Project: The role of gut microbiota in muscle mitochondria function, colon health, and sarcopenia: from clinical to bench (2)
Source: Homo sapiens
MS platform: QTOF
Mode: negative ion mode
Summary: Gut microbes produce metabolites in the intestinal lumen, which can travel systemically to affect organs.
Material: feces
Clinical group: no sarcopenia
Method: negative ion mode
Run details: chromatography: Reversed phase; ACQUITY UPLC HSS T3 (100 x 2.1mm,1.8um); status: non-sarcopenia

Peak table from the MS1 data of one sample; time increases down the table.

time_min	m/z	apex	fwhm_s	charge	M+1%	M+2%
2.24	220.847	2.9e2	4	-	-	-
2.25	142.033	7.9e2	4	-	-	-
2.25	186.023	5.0e2	2	-	-	-
2.25	59.015	4.2e2	32	-	-	-
2.25	189.041	3.8e2	3	-	-	-
2.25	414.097	3.5e2	3	-	-	-
2.25	187.061	2.9e2	3	-	-	-
2.26	201.077	5.6e2	3	-	-	-
2.27	206.046	9.5e2	4	-	-	-
2.27	187.861	8.8e2	33	-	-	-
2.27	214.880	4.1e2	20	-	-	-
2.28	392.119	6.2e2	5	-	-	-
2.28	189.858	5.0e2	93	-	-	-
2.28	161.047	3.9e2	4	-	-	-
2.28	285.946	3.4e2	4	-	-	-
2.29	360.177	3.8e2	2	-	-	-
2.29	115.041	3.5e2	13	-	-	-
2.30	353.098	9.2e2	3	-	-	-
2.30	428.112	4.0e2	2	-	-	-
2.31	254.067	5.3e2	3	-	-	-
2.31	184.062	7.3e2	2	-	-	-
2.32	301.896	4.6e2	7	-	-	-
2.33	137.024	9.0e2	5	-	-	-
2.33	303.894	4.3e2	9	-	-	-
2.33	255.936	2.9e2	12	-	-	-
2.33	181.051	2.8e2	5	-	-	-
2.34	271.082	9.2e2	4	-	-	-
2.35	135.046	7.9e2	8	-	-	-
2.35	129.056	7.4e2	34	-	-	-
2.35	256.976	6.7e2	14	-	-	-
2.35	97.066	3.8e2	4	-	-	-
2.35	133.030	3.6e2	3	-	-	-
2.35	146.025	3.1e2	3	-	-	-
2.35	282.989	3.1e2	3	-	-	-
2.35	185.876	2.3e2	3	-	-	-
2.36	216.124	4.9e2	2	-	-	-
2.36	151.040	4.4e2	6	-	-	-
2.36	203.833	3.2e2	3	-	-	-
2.38	284.124	7.0e2	6	-	-	-
2.38	187.097	3.9e2	2	-	-	-
2.39	107.015	3.8e2	5	-	-	-
2.40	109.030	5.7e2	7	-	-	-
2.41	145.051	9.4e2	4	-	-	-
2.41	153.019	9.0e2	5	-	-	-
2.41	1036.992	2.9e2	4	-	-	-
2.41	131.071	1.3e3	13	-	-	-
2.41	229.156	8.3e2	4	-	-	-
2.41	208.065	5.7e2	5	-	-	-
2.41	266.969	5.6e2	6	-	-	-
2.41	182.958	5.4e2	3	-	-	-
2.41	301.941	3.2e2	4	-	-	-
2.42	79.020	3.8e2	8	-	-	-
2.43	200.030	1.2e3	3	-	-	-
2.43	431.119	4.1e2	2	-	-	-
2.43	180.830	2.8e2	3	-	-	-
2.44	157.087	5.9e2	2	-	-	-
2.44	115.041	3.3e2	4	-	-	-
2.45	181.839	3.8e2	7	-	-	-
2.45	124.891	3.5e2	6	-	-	-
2.45	271.083	3.4e2	3	-	-	-
2.46	429.907	3.8e2	2	-	-	-
2.46	185.874	3.5e2	3	-	-	-
2.46	186.856	3.2e2	9	-	-	-
2.46	139.872	3.0e2	4	-	-	-
2.46	158.082	4.6e2	5	-	-	-
2.46	431.905	3.4e2	2	-	-	-
2.47	222.952	5.3e2	49	-	-	-
2.47	247.108	5.0e2	2	-	-	-
2.47	227.904	3.8e2	4	-	-	-
2.47	193.816	3.1e2	6	-	-	-
2.47	119.037	2.3e2	6	-	-	-
2.48	209.949	7.5e2	39	-	-	-
2.48	403.171	5.0e2	5	-	-	-
2.50	456.209	1.2e3	3	-	-	-
2.50	119.947	3.1e2	6	-	-	-
2.50	220.847	2.8e2	2	-	-	-
2.51	189.076	7.4e2	3	-	-	-
2.51	310.166	5.3e2	2	-	-	-
2.51	981.016	3.8e2	51	-	-	-
2.51	514.891	3.0e2	3	-	-	-
2.51	181.050	7.9e2	5	-	-	-
2.51	357.082	5.3e2	3	-	-	-
2.52	151.040	3.9e2	5	-	-	-
2.53	144.045	4.0e2	6	-	-	-
2.53	201.026	2.4e2	5	-	-	-
2.54	393.892	3.4e2	16	-	-	-
2.55	293.896	1.3e3	3	-	-	-
2.55	122.036	7.5e2	3	-	-	-
2.55	190.054	4.3e2	2	-	-	-
2.55	167.035	3.7e2	2	-	-	-
2.55	254.949	3.3e2	5	-	-	-
2.56	165.020	1.0e3	4	-	-	-
2.56	325.861	9.7e2	3	-	-	-
2.56	327.858	9.1e2	3	-	-	-
2.56	93.035	7.5e2	4	-	-	-
2.56	327.874	7.1e2	3	-	-	-
2.56	955.969	2.9e2	8	-	-	-
2.56	329.872	5.2e2	3	-	-	-
2.56	97.961	4.3e2	15	-	-	-
2.56	263.140	3.8e2	2	-	-	-
2.57	225.076	6.7e2	3	-	-	-
2.57	130.944	3.3e2	4	-	-	-
2.58	305.911	4.4e2	7	-	-	-
2.59	324.022	1.0e3	3	-	-	-
2.59	303.913	3.9e2	7	-	-	-
2.60	467.118	6.0e2	3	-	-	-
2.60	145.862	4.7e2	61	-	-	-
2.61	293.102	8.3e2	3	-	-	-
2.61	189.076	4.6e2	2	-	-	-
2.61	393.892	3.2e2	4	-	-	-
2.61	1036.993	2.7e2	6	-	-	-
2.61	356.146	2.6e2	3	-	-	-
2.61	227.103	9.6e2	2	-	-	-
2.61	434.129	6.2e2	4	-	-	-
2.61	284.125	5.8e2	3	-	-	-
2.61	184.883	4.1e2	27	-	-	-
2.62	243.171	4.3e2	4	-	-	-
2.62	531.113	4.1e2	20	-	-	-
2.62	139.872	2.7e2	2	-	-	-
2.63	399.099	9.5e2	4	-	-	-
2.65	181.838	3.6e2	9	-	-	-
2.66	241.071	1.1e3	3	-	-	-
2.66	124.891	4.4e2	12	-	-	-
2.68	168.887	1.1e3	14	-	-	-
2.68	214.880	4.2e2	26	-	-	-
2.68	166.866	3.5e2	6	-	-	-
2.69	236.013	1.2e3	9	-	-	-
2.70	255.936	4.1e2	6	-	-	-
2.70	582.232	4.0e2	5	-	-	-
2.70	220.846	3.1e2	5	-	-	-
2.70	185.875	3.0e2	4	-	-	-
2.71	339.017	7.1e2	6	-	-	-
2.71	180.830	4.0e2	14	-	-	-
2.71	341.992	3.8e2	10	-	-	-
2.71	80.965	8.1e2	4	-	-	-
2.71	95.976	7.3e2	5	-	-	-
2.71	395.071	5.9e2	4	-	-	-
2.71	493.030	5.6e2	5	-	-	-
2.71	293.002	4.9e2	6	-	-	-
2.71	245.895	3.4e2	8	-	-	-
2.72	455.083	7.8e2	4	-	-	-
2.72	338.895	7.7e2	4	-	-	-
2.72	340.892	7.5e2	3	-	-	-
2.72	243.897	6.3e2	16	-	-	-
2.72	458.058	5.6e2	4	-	-	-
2.72	580.139	5.3e2	3	-	-	-
2.72	94.968	5.0e2	4	-	-	-
2.72	238.009	4.5e2	10	-	-	-
2.72	351.008	4.4e2	6	-	-	-
2.72	399.038	3.4e2	3	-	-	-
2.72	342.889	2.9e2	3	-	-	-
2.73	223.846	6.4e2	50	-	-	-
2.73	203.886	4.5e2	50	-	-	-
2.73	373.989	4.3e2	8	-	-	-
2.73	426.021	3.7e2	2	-	-	-
2.74	178.834	1.3e3	13	-	-	-
2.74	222.830	7.8e2	75	-	-	-
2.74	336.043	7.5e2	9	-	-	-
2.74	201.889	6.7e2	13	-	-	-
2.74	298.140	5.6e2	2	-	-	-
2.74	463.186	3.5e2	2	-	-	-
2.74	139.872	3.2e2	5	-	-	-
2.75	224.826	7.4e2	14	-	-	-
2.75	311.998	4.2e2	6	-	-	-
2.75	197.765	4.0e2	4	-	-	-
2.75	203.832	3.9e2	15	-	-	-
2.76	284.124	5.6e2	3	-	-	-
2.76	500.235	4.4e2	2	-	-	-
2.76	268.955	3.1e2	4	-	-	-
2.76	193.816	2.9e2	17	-	-	-
2.76	293.102	6.6e2	2	-	-	-
2.76	449.108	4.5e2	4	-	-	-
2.77	275.113	9.8e2	4	-	-	-
2.77	360.111	6.5e2	2	-	-	-
2.77	225.077	5.8e2	3	-	-	-
2.77	123.045	2.9e2	5	-	-	-
2.78	489.968	7.3e2	2	-	-	-
2.78	382.094	7.1e2	3	-	-	-
2.78	306.922	5.0e2	3	-	-	-
2.78	367.932	4.6e2	3	-	-	-
2.78	339.895	4.4e2	2	-	-	-
2.79	151.040	1.2e3	4	-	-	-
2.79	385.090	1.1e3	2	-	-	-
2.79	487.972	1.0e3	2	-	-	-
2.79	301.000	9.6e2	3	-	-	-
2.79	368.910	6.8e2	4	-	-	-
2.79	456.183	6.8e2	2	-	-	-
2.79	119.051	6.1e2	2	-	-	-
2.79	266.028	5.9e2	3	-	-	-
2.79	370.908	5.5e2	3	-	-	-
2.79	263.053	4.9e2	3	-	-	-
2.79	295.998	4.2e2	3	-	-	-
2.79	122.037	4.2e2	2	-	-	-
2.79	217.026	3.6e2	2	-	-	-
2.80	361.093	1.1e3	3	-	-	-
2.80	203.033	7.7e2	3	-	-	-
2.80	239.009	6.7e2	3	-	-	-
2.80	365.936	5.7e2	4	-	-	-
2.80	315.096	5.5e2	2	-	-	-
2.80	401.902	5.2e2	3	-	-	-
